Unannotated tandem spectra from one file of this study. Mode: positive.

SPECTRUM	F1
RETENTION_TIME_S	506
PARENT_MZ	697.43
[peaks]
mz[565.92]=219
mz[568.09]=100
mz[577.00]=113
mz[612.03]=139
mz[623.07]=145
mz[625.30]=160
mz[628.00]=231
mz[628.97]=244
mz[633.38]=228
mz[635.90]=190
mz[636.55]=211
mz[637.16]=177
mz[650.01]=194
mz[651.01]=181
mz[652.21]=478
mz[653.17]=248
mz[666.19]=124
mz[678.05]=813
mz[679.06]=999
mz[680.04]=424
mz[680.97]=337
mz[685.56]=104

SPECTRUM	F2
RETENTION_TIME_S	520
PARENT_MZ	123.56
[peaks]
mz[56.89]=119
mz[66.91]=71
mz[69.87]=45
mz[73.90]=28
mz[78.91]=59
mz[79.91]=49
mz[80.90]=628
mz[81.79]=661
mz[82.89]=113
mz[94.87]=456
mz[95.92]=39
mz[96.99]=53
mz[99.84]=243
mz[100.76]=71
mz[101.61]=34
mz[102.17]=343
mz[104.74]=210
mz[105.85]=999
mz[111.09]=353
mz[111.93]=35
mz[113.42]=423
mz[114.24]=150

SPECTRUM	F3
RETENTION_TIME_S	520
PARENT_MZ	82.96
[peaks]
mz[54.92]=40
mz[61.18]=350
mz[61.82]=28
mz[62.73]=27
mz[70.15]=999
mz[70.87]=106
mz[71.80]=129
mz[79.07]=573
mz[79.92]=57
mz[80.95]=39

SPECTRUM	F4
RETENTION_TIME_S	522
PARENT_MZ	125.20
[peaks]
mz[56.86]=32
mz[68.91]=23
mz[73.92]=39
mz[79.98]=25
mz[80.88]=59
mz[81.94]=43
mz[82.88]=96
mz[83.81]=54
mz[84.77]=345
mz[95.97]=50
mz[96.94]=89
mz[100.91]=151
mz[101.75]=27
mz[104.01]=22
mz[105.85]=999
mz[106.92]=284
mz[107.91]=93
mz[109.03]=28
mz[112.39]=69
mz[112.99]=105
mz[115.40]=70
mz[121.23]=25

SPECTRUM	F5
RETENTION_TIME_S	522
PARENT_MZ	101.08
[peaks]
mz[54.96]=55
mz[55.85]=94
mz[57.77]=22
mz[58.92]=42
mz[71.84]=122
mz[72.99]=50
mz[81.85]=104
mz[82.83]=999
mz[83.85]=260
mz[89.29]=108

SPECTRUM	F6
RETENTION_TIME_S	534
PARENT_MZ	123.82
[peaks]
mz[66.88]=39
mz[69.86]=27
mz[78.96]=40
mz[79.92]=31
mz[80.89]=218
mz[81.86]=274
mz[82.82]=56
mz[94.86]=229
mz[96.03]=39
mz[99.91]=54
mz[100.97]=30
mz[101.77]=43
mz[102.37]=94
mz[104.94]=93
mz[105.83]=999
mz[106.86]=200
mz[110.65]=72
mz[111.34]=184
mz[111.85]=57
mz[113.45]=122
mz[114.29]=78
mz[123.79]=133

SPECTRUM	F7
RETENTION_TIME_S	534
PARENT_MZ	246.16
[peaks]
mz[117.92]=798
mz[119.88]=449
mz[132.92]=96
mz[147.98]=65
mz[155.95]=80
mz[176.85]=122
mz[180.98]=509
mz[185.06]=102
mz[185.90]=66
mz[199.00]=173
mz[199.99]=225
mz[200.94]=174
mz[202.01]=321
mz[217.03]=999
mz[217.97]=184
mz[219.12]=92
mz[227.05]=547
mz[227.99]=722
mz[229.00]=600
mz[229.95]=839
mz[230.95]=201
mz[236.68]=116

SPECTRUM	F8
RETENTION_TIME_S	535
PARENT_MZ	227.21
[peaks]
mz[128.98]=26
mz[151.93]=23
mz[158.82]=105
mz[208.11]=26
mz[209.07]=999
mz[210.05]=143
mz[211.12]=65

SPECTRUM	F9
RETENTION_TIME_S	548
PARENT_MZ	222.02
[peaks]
mz[90.90]=64
mz[91.95]=51
mz[149.03]=40
mz[162.97]=154
mz[174.97]=301
mz[175.99]=108
mz[177.11]=67
mz[179.99]=37
mz[190.96]=37
mz[193.10]=48
mz[195.18]=145
mz[201.04]=62
mz[202.99]=999
mz[204.00]=284
mz[205.00]=102
mz[206.09]=45
mz[207.36]=36
mz[209.69]=245
mz[210.34]=53
mz[211.97]=66
mz[212.95]=89
mz[213.61]=79

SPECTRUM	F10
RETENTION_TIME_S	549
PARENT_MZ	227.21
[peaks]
mz[115.04]=141
mz[116.00]=190
mz[124.82]=91
mz[141.17]=84
mz[142.96]=34
mz[163.13]=57
mz[166.89]=792
mz[168.13]=56
mz[177.36]=113
mz[180.20]=244
mz[180.88]=360
mz[181.40]=96
mz[181.96]=31
mz[183.12]=97
mz[184.27]=101
mz[186.14]=53
mz[196.28]=88
mz[198.14]=123
mz[198.95]=38
mz[203.92]=81
mz[208.04]=871
mz[209.00]=999

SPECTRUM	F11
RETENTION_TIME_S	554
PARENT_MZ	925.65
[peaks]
mz[622.18]=203
mz[663.08]=174
mz[753.10]=128
mz[775.63]=162
mz[795.87]=110
mz[848.77]=96
mz[852.10]=264
mz[856.13]=103
mz[864.71]=215
mz[866.23]=90
mz[872.96]=110
mz[878.00]=223
mz[878.97]=263
mz[880.13]=208
mz[890.27]=133
mz[895.37]=192
mz[901.31]=229
mz[904.95]=119
mz[906.00]=456
mz[906.92]=999
mz[907.95]=367
mz[908.58]=408

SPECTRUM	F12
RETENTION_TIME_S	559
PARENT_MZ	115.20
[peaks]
mz[67.84]=60
mz[68.86]=104
mz[69.88]=999
mz[70.95]=31
mz[71.87]=23
mz[72.86]=22
mz[78.82]=318
mz[79.91]=22
mz[83.98]=37
mz[84.97]=23
mz[85.84]=399
mz[86.88]=127
mz[93.32]=46
mz[94.31]=22
mz[95.88]=574
mz[96.85]=757
mz[97.92]=57
mz[102.36]=62
mz[103.22]=64

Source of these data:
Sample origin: Streptomyces roseosporus
Acquired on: LTQ FT
Sample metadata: method: nanoDESI-MS, LTQ FT; extract: polar; time: day 3; material: colony on agar; medium: agar medium; treatment: untreated control
Project: Streptomyces roseosporus vs. bacterial signaling metabolite
